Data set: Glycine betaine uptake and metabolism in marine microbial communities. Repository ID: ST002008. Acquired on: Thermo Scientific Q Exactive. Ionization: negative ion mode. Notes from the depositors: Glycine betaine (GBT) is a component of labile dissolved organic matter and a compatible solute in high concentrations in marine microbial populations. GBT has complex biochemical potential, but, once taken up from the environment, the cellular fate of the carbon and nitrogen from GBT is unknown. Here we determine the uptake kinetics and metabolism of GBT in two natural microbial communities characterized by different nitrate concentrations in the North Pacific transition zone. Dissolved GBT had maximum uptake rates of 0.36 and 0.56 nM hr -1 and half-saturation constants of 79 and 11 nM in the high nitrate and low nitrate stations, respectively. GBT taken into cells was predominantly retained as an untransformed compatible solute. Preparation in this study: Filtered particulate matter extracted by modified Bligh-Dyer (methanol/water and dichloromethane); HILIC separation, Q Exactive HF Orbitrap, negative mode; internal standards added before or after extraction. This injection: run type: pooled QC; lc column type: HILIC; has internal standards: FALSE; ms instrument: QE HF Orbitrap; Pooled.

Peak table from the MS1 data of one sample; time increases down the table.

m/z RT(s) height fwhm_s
124.0506 695 2.2e5 9
108.0193 695 2.2e5 12
95.0240 695 2.1e5 12
121.0398 695 1.5e5 10
256.2367 695 1.0e5 5
68.0130 696 5.4e5 9
82.0399 696 3.7e5 9
171.0058 696 2.6e5 12
114.0186 696 1.7e5 11
99.0189 696 1.6e5 17
111.0190 696 1.2e5 10
318.0965 697 2.1e5 11
328.8801 697 1.2e5 12
74.0235 697 1.1e5 19
203.9285 698 1.6e5 13
304.9207 698 1.3e5 29
228.0173 699 2.0e5 22
206.9521 699 1.8e5 18
61.0093 699 1.5e5 32
60.9669 701 3.9e5 15
213.0735 701 1.8e5 7
102.0550 701 1.3e5 13
235.9045 701 1.2e5 12
198.9558 703 1.4e5 17
222.9299 704 1.1e5 14
236.9149 706 1.6e5 25
293.1761 706 9.6e4 6
145.0610 707 1.8e5 12
331.1153 707 1.4e5 10
214.0806 707 1.8e5 41
211.9175 709 1.1e5 7
61.0170 710 6.5e5 8
60.9673 710 4.1e5 20
213.0739 710 1.6e5 5
146.0716 711 1.2e5 17
199.1700 711 9.2e4 5
96.9687 712 5.1e5 57
352.1466 712 3.0e5 12
96.0081 712 1.3e5 21
114.0186 712 1.2e5 9
68.0131 713 5.7e5 8
122.0350 713 5.4e5 4
136.0508 713 5.2e5 5
148.0508 713 4.8e5 9
66.0086 713 4.0e5 6
157.0513 713 3.9e5 6
107.0241 713 3.6e5 6
111.0553 713 3.1e5 11
175.0619 713 3.0e5 10
65.9972 713 3.0e5 8
186.0781 713 2.9e5 14
110.0350 713 2.9e5 5
138.0664 713 2.7e5 10
375.1318 713 2.6e5 10
162.0667 713 2.4e5 9
121.0398 713 2.2e5 11
147.0668 713 2.1e5 21
173.0458 713 1.9e5 8
198.0783 713 1.9e5 16
74.0235 713 1.8e5 35
177.0776 713 1.7e5 12
125.0346 713 1.6e5 6
97.0397 713 1.5e5 9
161.0454 713 1.5e5 34
187.0618 713 1.1e5 11
80.9157 713 9.7e4 10
228.0188 714 2.1e5 26
244.9037 714 1.9e5 6
211.0376 714 1.9e5 11
87.0077 714 1.5e5 13
237.1244 714 1.0e5 10
85.0284 714 9.8e4 8
206.9522 715 1.5e5 14
92.0495 715 1.2e5 20
99.0189 716 1.9e5 13
203.9288 716 1.4e5 7
289.8976 716 1.1e5 8
61.0041 717 5.5e5 4
116.9335 717 1.5e5 29
129.0548 717 1.5e5 14
171.1385 717 9.2e4 7
341.1095 718 2.1e5 12
144.0560 718 1.6e5 15
118.0401 720 4.0e5 13
213.0886 720 8.2e4 7
253.9029 721 1.8e5 28
139.0315 722 1.8e5 12
247.9124 722 1.6e5 7
60.9742 722 1.2e5 7
156.9424 723 5.7e5 237
112.9846 723 1.5e5 12
76.9689 723 1.2e5 12
138.0190 723 8.5e4 7
115.0391 724 1.8e5 51
228.9320 725 1.6e5 17
256.2366 725 1.4e5 10
133.9843 725 8.9e4 9
86.0237 726 2.8e5 28
138.0664 726 1.7e5 7
177.0776 727 2.0e5 5
